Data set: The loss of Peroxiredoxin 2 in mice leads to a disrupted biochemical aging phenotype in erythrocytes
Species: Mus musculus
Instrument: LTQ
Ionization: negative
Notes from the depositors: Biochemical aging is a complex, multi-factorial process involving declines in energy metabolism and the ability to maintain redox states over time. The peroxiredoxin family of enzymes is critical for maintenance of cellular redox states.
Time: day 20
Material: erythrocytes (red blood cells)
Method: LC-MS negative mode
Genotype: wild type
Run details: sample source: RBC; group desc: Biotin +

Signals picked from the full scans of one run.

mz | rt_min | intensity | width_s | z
424.9 | 4.48 | 1.7e3 | 7 | -
389.2 | 4.48 | 1.7e3 | 5 | -
463.4 | 4.48 | 1.3e3 | 4 | -
314.8 | 4.48 | 2.5e3 | 7 | -
394.9 | 4.48 | 2.0e3 | 3 | -
518.6 | 4.48 | 1.4e3 | 4 | -
449.9 | 4.48 | 1.4e3 | 6 | -
527.4 | 4.48 | 1.3e3 | 5 | -
268.0 | 4.48 | 1.3e3 | 3 | -
370.7 | 4.49 | 2.8e3 | 7 | -
478.6 | 4.49 | 2.7e3 | 5 | -
462.3 | 4.49 | 2.0e3 | 8 | -
276.5 | 4.49 | 1.9e3 | 2 | -
359.3 | 4.49 | 1.6e3 | 4 | -
358.2 | 4.49 | 1.6e3 | 5 | -
468.9 | 4.49 | 1.5e3 | 4 | -
523.9 | 4.49 | 1.4e3 | 3 | -
356.7 | 4.50 | 7.9e3 | 4 | -
384.5 | 4.50 | 2.3e3 | 4 | -
506.6 | 4.50 | 2.0e3 | 5 | -
371.4 | 4.50 | 1.9e3 | 3 | -
406.9 | 4.50 | 1.8e3 | 8 | -
476.1 | 4.50 | 1.7e3 | 5 | -
504.8 | 4.50 | 1.7e3 | 2 | -
393.8 | 4.50 | 1.5e3 | 11 | -
421.1 | 4.50 | 1.4e3 | 3 | -
621.1 | 4.50 | 1.3e3 | 5 | -
250.8 | 4.51 | 8.5e3 | 35 | -
156.3 | 4.51 | 2.6e3 | 6 | -
249.2 | 4.51 | 2.2e3 | 6 | -
670.3 | 4.51 | 1.9e3 | 6 | -
315.4 | 4.51 | 1.8e3 | 3 | -
413.5 | 4.51 | 1.6e3 | 7 | -
352.0 | 4.51 | 1.5e3 | 7 | -
308.7 | 4.51 | 1.5e3 | 4 | -
460.9 | 4.51 | 1.5e3 | 3 | -
471.8 | 4.51 | 1.5e3 | 10 | -
439.7 | 4.51 | 1.5e3 | 4 | -
564.8 | 4.51 | 1.3e3 | 5 | -
293.2 | 4.51 | 6.7e3 | 2 | -
242.2 | 4.51 | 3.2e3 | 4 | -
578.0 | 4.51 | 3.1e3 | 8 | -
496.3 | 4.51 | 2.3e3 | 7 | -
286.3 | 4.51 | 2.0e3 | 9 | -
428.7 | 4.51 | 1.5e3 | 3 | -
436.3 | 4.51 | 1.4e3 | 3 | -
453.7 | 4.51 | 1.3e3 | 5 | -
294.2 | 4.52 | 2.4e3 | 2 | -
414.7 | 4.52 | 1.6e3 | 7 | -
390.8 | 4.52 | 1.6e3 | 6 | -
468.4 | 4.52 | 1.5e3 | 4 | -
539.9 | 4.52 | 1.3e3 | 3 | -
585.4 | 4.52 | 1.3e3 | 2 | -
457.1 | 4.53 | 1.1e4 | 2 | 1
572.9 | 4.53 | 1.8e3 | 4 | -
442.7 | 4.53 | 1.7e3 | 12 | -
582.5 | 4.53 | 1.3e3 | 5 | -
392.6 | 4.54 | 2.7e3 | 11 | -
386.8 | 4.54 | 1.8e3 | 4 | -
492.7 | 4.54 | 1.7e3 | 9 | -
498.7 | 4.54 | 1.6e3 | 6 | -
622.7 | 4.54 | 1.5e3 | 5 | -
360.9 | 4.54 | 1.5e3 | 7 | -
562.7 | 4.54 | 1.3e3 | 5 | -
311.2 | 4.54 | 1.1e4 | 2 | -
212.2 | 4.54 | 8.7e3 | 4 | -
367.3 | 4.54 | 2.2e3 | 9 | -
258.3 | 4.54 | 2.2e3 | 4 | -
699.1 | 4.54 | 1.9e3 | 2 | -
324.5 | 4.54 | 1.7e3 | 3 | -
497.7 | 4.54 | 1.6e3 | 9 | -
335.9 | 4.54 | 1.5e3 | 4 | -
404.2 | 4.54 | 1.4e3 | 5 | -
753.2 | 4.54 | 1.3e3 | 6 | -
416.9 | 4.55 | 2.6e3 | 9 | -
268.2 | 4.55 | 2.2e3 | 4 | -
398.5 | 4.55 | 2.1e3 | 5 | -
528.2 | 4.55 | 2.1e3 | 7 | -
275.2 | 4.55 | 1.7e3 | 5 | -
574.1 | 4.55 | 1.6e3 | 4 | -
308.3 | 4.55 | 1.5e3 | 8 | -
513.7 | 4.55 | 1.4e3 | 5 | -
174.3 | 4.56 | 1.3e4 | 2 | -
477.7 | 4.56 | 2.4e3 | 2 | -
546.5 | 4.56 | 1.7e3 | 4 | -
421.7 | 4.56 | 1.7e3 | 2 | -
554.6 | 4.57 | 1.6e3 | 3 | -
482.7 | 4.57 | 1.5e3 | 2 | -
701.9 | 4.57 | 1.3e3 | 4 | -
325.1 | 4.57 | 2.7e3 | 3 | -
429.1 | 4.57 | 1.8e3 | 5 | -
438.8 | 4.57 | 1.5e3 | 4 | -
355.1 | 4.57 | 1.5e3 | 4 | -
316.7 | 4.58 | 4.6e3 | 13 | -
301.1 | 4.58 | 3.3e3 | 12 | -
476.5 | 4.58 | 2.1e3 | 4 | -
385.5 | 4.58 | 2.0e3 | 5 | -
314.2 | 4.58 | 1.9e3 | 5 | -
444.9 | 4.58 | 1.8e3 | 3 | -
392.3 | 4.58 | 1.7e3 | 5 | -
490.7 | 4.58 | 1.4e3 | 3 | -
242.5 | 4.59 | 4.8e3 | 4 | -
495.8 | 4.59 | 2.0e3 | 3 | -
340.5 | 4.59 | 1.9e3 | 5 | -
427.2 | 4.59 | 1.7e3 | 4 | -
454.3 | 4.59 | 1.6e3 | 4 | -
426.2 | 4.59 | 1.6e3 | 3 | -
397.4 | 4.59 | 1.3e3 | 6 | -
315.1 | 4.60 | 2.5e3 | 5 | -
673.2 | 4.60 | 2.2e3 | 2 | -
627.9 | 4.60 | 1.9e3 | 3 | -
618.7 | 4.60 | 1.8e3 | 2 | 1
471.4 | 4.60 | 1.8e3 | 6 | -
475.9 | 4.60 | 1.6e3 | 3 | -
408.9 | 4.60 | 1.4e3 | 2 | -
452.5 | 4.60 | 1.4e3 | 9 | -
400.9 | 4.60 | 5.1e3 | 17 | -
250.2 | 4.60 | 4.0e3 | 7 | -
343.3 | 4.60 | 3.2e3 | 3 | -
456.6 | 4.60 | 3.1e3 | 6 | -
370.9 | 4.60 | 2.6e3 | 4 | -
396.7 | 4.60 | 2.6e3 | 5 | -
321.4 | 4.60 | 2.2e3 | 4 | -
413.9 | 4.60 | 2.0e3 | 4 | -
517.3 | 4.60 | 2.0e3 | 4 | -
671.4 | 4.60 | 1.9e3 | 3 | -
411.5 | 4.60 | 1.8e3 | 5 | -
307.2 | 4.60 | 1.4e3 | 15 | -
359.5 | 4.60 | 1.4e3 | 5 | -
493.8 | 4.60 | 1.3e3 | 6 | -
649.1 | 4.60 | 1.3e3 | 4 | -
262.2 | 4.61 | 4.1e3 | 2 | -
272.4 | 4.61 | 2.8e3 | 6 | -
226.2 | 4.61 | 2.7e3 | 4 | -
437.8 | 4.61 | 2.3e3 | 4 | -
110.2 | 4.61 | 2.2e3 | 4 | -
308.8 | 4.61 | 2.1e3 | 4 | -
519.5 | 4.61 | 1.9e3 | 5 | -
287.2 | 4.61 | 1.8e3 | 6 | -
504.8 | 4.61 | 1.7e3 | 5 | -
399.4 | 4.61 | 1.7e3 | 4 | -
292.2 | 4.61 | 1.7e3 | 1 | -
427.7 | 4.61 | 1.6e3 | 3 | -
447.9 | 4.61 | 1.6e3 | 10 | -
469.5 | 4.61 | 1.5e3 | 1 | -
642.8 | 4.61 | 1.4e3 | 6 | -
553.8 | 4.61 | 1.4e3 | 6 | -
336.9 | 4.61 | 1.4e3 | 4 | -
251.0 | 4.62 | 7.5e3 | 4 | -
329.4 | 4.62 | 4.5e3 | 4 | -
327.3 | 4.62 | 3.6e3 | 6 | -
373.4 | 4.62 | 3.4e3 | 3 | -
400.2 | 4.62 | 2.6e3 | 4 | -
216.3 | 4.62 | 2.3e3 | 9 | -
424.6 | 4.62 | 1.7e3 | 3 | -
554.9 | 4.62 | 1.4e3 | 3 | -
612.6 | 4.63 | 2.8e3 | 4 | -
522.9 | 4.63 | 2.5e3 | 1 | -
325.6 | 4.63 | 2.1e3 | 3 | -
338.6 | 4.63 | 1.9e3 | 5 | -
506.6 | 4.63 | 1.8e3 | 4 | -
540.1 | 4.63 | 1.8e3 | 4 | -
437.0 | 4.63 | 1.8e3 | 8 | -
474.9 | 4.63 | 3.5e3 | 4 | -
398.9 | 4.63 | 2.9e3 | 4 | -
252.2 | 4.63 | 2.9e3 | 5 | -
613.8 | 4.63 | 2.0e3 | 3 | -
482.5 | 4.63 | 1.9e3 | 3 | -
426.8 | 4.63 | 1.7e3 | 7 | -
393.4 | 4.63 | 1.7e3 | 6 | -
324.6 | 4.63 | 1.7e3 | 3 | -
459.6 | 4.63 | 1.6e3 | 10 | -
542.4 | 4.63 | 1.6e3 | 4 | -
362.3 | 4.63 | 1.5e3 | 5 | -
467.5 | 4.63 | 1.3e3 | 9 | -
604.4 | 4.63 | 1.3e3 | 8 | 1
533.1 | 4.63 | 1.3e3 | 7 | -
579.4 | 4.63 | 1.3e3 | 5 | -
460.7 | 4.64 | 2.4e3 | 9 | -
522.6 | 4.64 | 2.1e3 | 4 | -
433.7 | 4.64 | 1.8e3 | 4 | -
406.4 | 4.64 | 1.6e3 | 4 | -
674.3 | 4.64 | 1.5e3 | 4 | -
608.0 | 4.64 | 1.4e3 | 7 | -
639.3 | 4.64 | 1.4e3 | 7 | -
328.9 | 4.65 | 6.8e3 | 4 | -
376.9 | 4.65 | 4.3e3 | 4 | -
378.1 | 4.65 | 2.9e3 | 2 | -
639.8 | 4.65 | 2.8e3 | 3 | -
386.9 | 4.65 | 2.5e3 | 6 | -
455.3 | 4.65 | 2.3e3 | 4 | -
514.7 | 4.65 | 2.1e3 | 4 | -
503.8 | 4.65 | 1.8e3 | 4 | -
510.5 | 4.65 | 1.6e3 | 6 | -
476.3 | 4.65 | 1.6e3 | 3 | -
632.7 | 4.65 | 1.5e3 | 3 | -
566.4 | 4.65 | 1.4e3 | 2 | -
481.7 | 4.66 | 1.6e3 | 4 | -
266.4 | 4.66 | 7.2e3 | 4 | -
587.5 | 4.66 | 2.6e3 | 4 | -
